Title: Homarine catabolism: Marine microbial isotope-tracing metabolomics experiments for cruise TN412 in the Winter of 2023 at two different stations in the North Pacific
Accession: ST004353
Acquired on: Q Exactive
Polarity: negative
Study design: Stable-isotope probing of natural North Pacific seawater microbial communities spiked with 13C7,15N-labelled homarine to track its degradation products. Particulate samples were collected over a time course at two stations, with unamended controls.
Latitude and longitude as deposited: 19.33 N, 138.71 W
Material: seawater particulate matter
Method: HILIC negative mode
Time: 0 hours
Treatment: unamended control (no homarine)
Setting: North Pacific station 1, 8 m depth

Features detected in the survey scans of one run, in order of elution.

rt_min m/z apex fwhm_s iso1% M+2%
22.39 117.020 2.2e5 15 - -
22.39 127.050 2.2e5 45 - -
22.39 135.030 2.0e5 40 - -
22.39 174.067 2.0e5 38 - -
22.39 84.008 1.7e5 41 - -
22.39 191.093 1.5e5 32 - -
22.39 204.089 1.3e5 13 - -
22.39 85.040 1.3e5 11 - -
22.39 159.030 1.2e5 33 - -
22.39 203.057 1.1e5 28 - -
22.39 84.044 1.0e5 6 - -
22.39 96.044 8.5e4 6 - -
22.39 149.082 8.0e4 6 - -
22.39 194.057 6.8e4 24 - -
22.39 242.069 4.6e4 8 - -
22.40 171.067 5.2e5 125 - -
22.40 187.062 3.7e5 38 - -
22.40 121.028 1.0e5 19 - -
22.40 246.100 8.0e4 20 - -
22.40 192.077 7.4e4 14 - -
22.40 192.089 7.2e4 12 - -
22.40 174.042 6.8e4 18 - -
22.40 119.043 6.6e4 15 - -
22.40 209.068 5.9e4 19 - -
22.40 229.073 5.3e4 6 - -
22.40 93.019 5.2e4 18 - -
22.40 176.065 4.8e4 15 - -
22.42 197.083 5.2e4 20 - -
22.42 182.047 4.9e4 15 - -
22.47 111.019 3.9e5 9 - -
22.47 164.046 3.0e5 43 - -
22.47 123.019 2.6e5 79 - -
22.47 84.019 2.5e5 16 - -
22.47 151.062 1.7e5 13 - -
22.47 117.020 1.7e5 5 - -
22.47 110.024 1.7e5 42 - -
22.47 108.044 9.9e4 15 - -
22.47 135.038 7.4e4 14 - -
22.47 131.061 6.6e4 31 - -
22.47 126.066 6.5e4 30 - -
22.47 174.030 5.1e4 10 - -
22.47 151.039 5.0e4 60 - -
22.47 120.043 5.0e4 6 - -
22.48 149.046 5.1e5 40 - -
22.48 161.046 3.7e5 39 - -
22.48 173.046 3.0e5 45 - -
22.48 147.030 1.9e5 7 - -
22.48 133.059 1.5e5 39 - -
22.48 226.073 9.4e4 17 - -
22.48 217.073 8.4e4 21 - -
22.48 213.089 8.3e4 13 - -
22.48 167.057 7.7e4 16 - -
22.48 217.084 6.6e4 5 - -
22.48 165.066 6.4e4 4 - -
22.48 134.054 6.3e4 39 - -
22.48 145.040 6.0e4 24 - -
22.48 188.046 5.3e4 13 - -
22.48 110.037 5.1e4 6 - -
22.48 111.936 4.9e4 48 - -
22.48 235.083 4.9e4 14 - -
22.48 148.014 4.8e4 7 - -
22.48 195.067 4.7e4 23 - -
22.48 227.105 4.7e4 17 - -
22.48 227.069 4.6e4 7 - -
22.50 121.028 9.1e4 20 - -
22.50 141.020 4.9e4 12 - -
22.51 221.944 5.3e4 12 - -
22.53 117.020 1.2e5 7 - -
22.53 142.061 5.2e4 16 - -
22.53 158.055 5.2e4 38 - -
22.57 61.004 7.4e4 42 - -
22.61 61.027 6.2e4 12 - -
22.64 61.017 2.5e5 12 - -
22.70 188.094 5.0e4 22 - -
22.71 90.970 5.5e5 162 - -
22.71 172.051 9.3e4 36 - -
22.71 214.081 9.2e4 21 - -
22.71 158.072 8.9e4 25 - -
22.71 164.057 8.0e4 7 - -
22.71 61.003 5.9e4 13 - -
22.73 200.057 1.2e5 10 - -
22.73 61.018 1.1e5 6 - -
22.73 144.019 6.7e4 23 - -
22.73 129.055 6.7e4 15 - -
22.73 146.046 6.1e4 37 - -
22.73 139.014 5.0e4 9 - -
22.75 101.060 1.7e5 272 - -
22.75 100.985 1.2e5 6 - -
22.75 230.105 6.7e4 56 - -
22.75 199.073 4.9e4 34 - -
22.76 202.073 2.1e5 62 - -
22.76 158.046 1.2e5 25 - -
22.76 170.047 6.0e4 21 - -
22.76 64.018 4.9e4 9 - -
22.76 207.052 4.6e4 11 - -
22.76 129.045 4.5e4 15 - -
22.76 122.043 4.4e4 17 - -
22.78 123.055 5.1e5 83 - -
22.78 188.057 1.5e5 21 - -
22.78 155.036 6.6e4 14 - -
22.79 135.055 2.5e5 85 - -
22.79 108.056 2.2e5 31 - -
22.79 228.089 1.6e5 12 - -
22.79 115.029 1.4e5 21 - -
22.79 174.067 1.4e5 55 - -
22.79 180.077 1.1e5 11 - -
22.79 185.046 9.9e4 11 - -
22.79 93.028 9.6e4 14 - -
22.79 192.077 8.4e4 30 - -
22.79 64.005 5.8e4 14 - -
22.79 105.032 5.2e4 11 - -
22.79 109.023 5.1e4 6 - -
22.79 188.082 4.9e4 9 - -
22.79 196.072 4.9e4 8 - -
22.79 267.100 4.8e4 11 - -
22.79 186.042 4.8e4 12 - -
22.79 218.105 4.6e4 11 - -
22.81 147.030 1.4e5 61 - -
22.81 92.013 7.6e4 76 - -
22.81 162.041 5.0e4 7 - -
22.81 102.009 4.5e4 10 - -
22.81 231.089 4.5e4 11 - -
22.82 121.028 7.0e4 4 - -
22.82 180.958 6.1e4 20 - -
22.82 162.959 5.6e4 7 - -
22.84 158.035 1.2e5 84 - -
22.84 142.040 1.1e5 22 - -
22.84 162.078 9.7e4 12 - -
22.84 122.967 8.5e4 8 - -
22.84 226.073 7.1e4 34 - -
22.84 192.089 4.7e4 8 - -
22.84 182.047 4.5e4 16 - -
22.84 257.116 4.4e4 9 - -
22.85 258.100 5.3e4 15 - -
22.85 160.070 5.1e4 20 - -
22.87 117.928 5.5e4 59 - -
22.87 96.027 5.0e4 12 - -
22.89 121.028 8.6e4 7 - -
22.89 156.908 5.8e4 31 - -
22.90 220.945 5.8e4 43 - -
22.92 61.987 5.3e5 6 - -
22.92 61.115 1.6e5 21 - -
22.92 176.082 1.1e5 23 - -
22.92 165.066 4.9e4 60 - -
22.92 229.073 4.7e4 8 - -
22.92 240.089 4.5e4 40 - -
22.93 61.001 3.1e5 7 - -
22.93 242.933 4.6e4 8 - -
22.95 229.084 7.3e4 22 - -
22.95 151.070 6.2e4 19 - -
22.95 310.898 5.4e4 21 - -
22.95 100.998 5.0e4 9 - -
22.96 93.008 5.7e5 28 - -
22.96 111.019 4.8e5 30 - -
22.96 100.039 1.3e5 8 - -
22.96 135.019 1.3e5 33 - -
22.96 85.003 1.2e5 22 - -
22.96 143.035 8.0e4 13 - -
22.96 106.016 6.2e4 18 - -
22.96 215.069 5.3e4 30 - -
22.96 192.089 5.3e4 21 - -
22.96 243.100 4.8e4 13 - -
22.96 182.047 4.6e4 8 - -
22.98 246.100 6.3e4 26 - -
22.99 87.044 2.5e5 189 - -
22.99 148.961 1.8e5 139 - -
22.99 61.027 5.7e4 7 - -
23.01 93.020 5.3e4 45 - -
23.02 174.042 6.5e4 6 - -
23.02 234.100 4.7e4 23 - -
23.06 214.081 9.7e4 16 - -
23.06 64.018 5.8e4 41 - -
23.07 110.035 5.0e5 5 - -
23.07 152.983 4.8e4 46 - -
23.09 61.003 1.0e5 7 - -
23.09 96.969 9.9e4 32 - -
23.09 83.993 5.4e4 65 - -
23.09 187.958 4.9e4 7 - -
23.10 207.948 5.8e4 6 - -
23.16 133.984 2.6e5 450 - -
23.16 87.019 8.6e4 40 - -
23.16 123.960 7.7e4 34 - -
23.18 180.958 6.9e4 6 - -
23.21 193.973 5.2e4 45 - -
23.24 76.990 5.4e5 30 - -
23.26 61.017 2.6e5 6 - -
23.26 160.070 4.5e4 8 - -
23.30 100.039 1.4e5 19 - -
23.32 253.925 5.7e4 7 - -
23.34 61.987 3.5e5 6 - -
23.37 134.981 2.8e5 235 - -
23.37 311.897 8.5e4 14 - -
23.37 61.005 5.4e4 5 - -
23.37 258.944 4.6e4 18 - -
23.37 171.138 4.5e4 16 - -
23.38 99.925 4.5e4 21 - -
23.40 126.019 8.7e4 22 - -
23.40 68.024 4.5e4 20 - -
23.41 97.040 5.6e5 11 - -
23.43 104.024 1.7e5 54 - -
